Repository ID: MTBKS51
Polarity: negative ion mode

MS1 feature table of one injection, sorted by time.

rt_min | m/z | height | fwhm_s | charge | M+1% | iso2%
5.69 | 544.179 | 3.6e1 | 5 | - | - | -
5.69 | 387.165 | 3.0e1 | 2 | - | - | -
5.69 | 146.939 | 1.1e1 | 6 | - | - | -
5.70 | 117.926 | 7.7e0 | 7 | - | - | -
5.71 | 587.163 | 3.7e1 | 3 | - | - | -
5.72 | 462.101 | 1.4e1 | 4 | - | - | -
5.72 | 683.056 | 7.5e0 | 5 | - | - | -
5.72 | 117.930 | 6.1e0 | 2 | - | - | -
5.72 | 789.296 | 5.1e0 | 5 | - | - | -
5.73 | 492.097 | 5.7e1 | 5 | - | - | -
5.73 | 509.092 | 1.6e1 | 4 | - | - | -
5.74 | 521.334 | 2.9e1 | 5 | - | - | -
5.74 | 183.013 | 2.0e1 | 4 | - | - | -
5.74 | 179.101 | 1.8e1 | 5 | - | - | -
5.74 | 747.249 | 6.1e0 | 4 | - | - | -
5.75 | 675.122 | 1.1e1 | 4 | - | - | -
5.75 | 808.036 | 7.1e0 | 5 | - | - | -
5.75 | 135.112 | 6.1e0 | 3 | - | - | -
5.75 | 533.285 | 6.1e0 | 5 | - | - | -
5.76 | 134.870 | 1.0e1 | 9 | - | - | -
5.76 | 631.264 | 6.1e0 | 5 | - | - | -
5.77 | 853.013 | 1.0e1 | 5 | - | - | -
5.78 | 717.098 | 1.4e1 | 6 | - | - | -
5.78 | 679.125 | 1.4e1 | 4 | - | - | -
5.78 | 168.836 | 1.2e1 | 7 | - | - | -
5.78 | 561.325 | 7.1e0 | 6 | - | - | -
5.78 | 737.087 | 4.1e1 | 6 | - | - | -
5.78 | 100.931 | 9.1e0 | 4 | - | - | -
5.78 | 163.850 | 4.2e0 | 4 | - | - | -
5.79 | 809.253 | 1.2e1 | 6 | - | - | -
5.79 | 206.974 | 1.2e1 | 6 | - | - | -
5.80 | 795.315 | 7.1e0 | 6 | - | - | -
5.81 | 173.867 | 6.1e0 | 3 | - | - | -
5.82 | 554.110 | 2.4e1 | 4 | - | - | -
5.82 | 118.995 | 1.0e1 | 4 | - | - | -
5.82 | 190.921 | 8.1e0 | 4 | - | - | -
5.82 | 791.297 | 5.1e0 | 5 | - | - | -
5.83 | 102.946 | 2.4e1 | 16 | - | - | -
5.83 | 183.009 | 1.5e1 | 8 | - | - | -
5.83 | 116.927 | 6.4e1 | 33 | - | - | -
5.83 | 170.831 | 2.6e1 | 12 | - | - | -
5.83 | 555.089 | 1.6e1 | 4 | - | - | -
5.83 | 469.106 | 1.0e1 | 5 | - | - | -
5.83 | 129.868 | 7.1e0 | 4 | - | - | -
5.83 | 152.896 | 4.1e0 | 4 | - | - | -
5.84 | 116.928 | 5.6e1 | 11 | - | - | -
5.84 | 546.083 | 1.7e1 | 2 | - | - | -
5.84 | 174.829 | 1.0e1 | 8 | - | - | -
5.84 | 134.987 | 1.0e1 | 6 | - | - | -
5.84 | 113.030 | 6.1e0 | 3 | - | - | -
5.85 | 179.106 | 1.9e1 | 6 | - | - | -
5.85 | 127.868 | 8.1e0 | 8 | - | - | -
5.85 | 574.224 | 7.1e0 | 6 | - | - | -
5.85 | 537.307 | 6.1e0 | 5 | - | - | -
5.86 | 523.333 | 2.5e1 | 7 | - | - | -
5.86 | 522.329 | 1.7e1 | 8 | - | - | -
5.86 | 730.067 | 1.1e1 | 4 | - | - | -
5.86 | 547.107 | 9.1e0 | 6 | - | - | -
5.86 | 174.874 | 5.1e0 | 4 | - | - | -
5.87 | 137.008 | 5.5e1 | 35 | - | - | -
5.87 | 115.918 | 1.7e1 | 14 | - | - | -
5.87 | 217.860 | 5.4e0 | 3 | - | - | -
5.88 | 757.238 | 1.1e1 | 6 | - | - | -
5.88 | 123.900 | 9.1e0 | 9 | - | - | -
5.88 | 114.936 | 5.1e0 | 5 | - | - | -
5.89 | 100.935 | 4.8e0 | 4 | - | - | -
5.89 | 133.012 | 1.0e1 | 3 | - | - | -
5.89 | 537.321 | 6.1e0 | 6 | - | - | -
5.90 | 521.326 | 3.6e1 | 8 | - | - | -
5.90 | 172.830 | 2.1e1 | 11 | - | - | -
5.90 | 125.876 | 1.5e1 | 6 | - | - | -
5.90 | 125.898 | 5.1e0 | 5 | - | - | -
5.91 | 589.172 | 7.1e0 | 4 | - | - | -
5.92 | 520.303 | 1.8e1 | 3 | - | - | -
5.93 | 100.930 | 9.6e0 | 4 | - | - | -
5.93 | 557.284 | 9.6e0 | 5 | - | - | -
5.93 | 160.838 | 8.1e0 | 6 | - | - | -
5.94 | 127.870 | 1.1e1 | 5 | - | - | -
5.95 | 679.138 | 1.1e1 | 5 | - | - | -
5.97 | 573.261 | 3.0e1 | 4 | - | - | -
5.97 | 522.338 | 1.2e1 | 5 | - | - | -
5.98 | 168.838 | 1.5e1 | 9 | - | - | -
5.98 | 479.740 | 6.5e0 | 5 | - | - | -
5.98 | 1028.101 | 6.1e0 | 4 | - | - | -
5.99 | 556.056 | 5.8e1 | 5 | - | - | -
5.99 | 578.038 | 3.3e1 | 5 | - | - | -
5.99 | 571.023 | 2.8e1 | 5 | - | - | -
5.99 | 152.892 | 2.2e1 | 4 | - | - | -
5.99 | 874.266 | 8.1e0 | 5 | - | - | -
6.00 | 975.213 | 5.3e1 | 4 | 1 | 33 | -
6.00 | 546.070 | 4.5e1 | 4 | - | - | -
6.00 | 428.104 | 4.3e1 | 5 | - | - | -
6.00 | 1007.144 | 4.2e1 | 4 | 1 | 82 | 86
6.00 | 611.978 | 4.2e1 | 5 | - | - | -
6.00 | 977.190 | 3.9e1 | 3 | - | - | -
6.00 | 613.972 | 2.9e1 | 3 | - | - | -
6.00 | 998.293 | 2.5e1 | 3 | - | - | -
6.00 | 1094.389 | 1.4e1 | 3 | - | - | -
6.00 | 1023.108 | 1.3e1 | 5 | - | - | -
6.00 | 259.009 | 9.1e0 | 5 | - | - | -
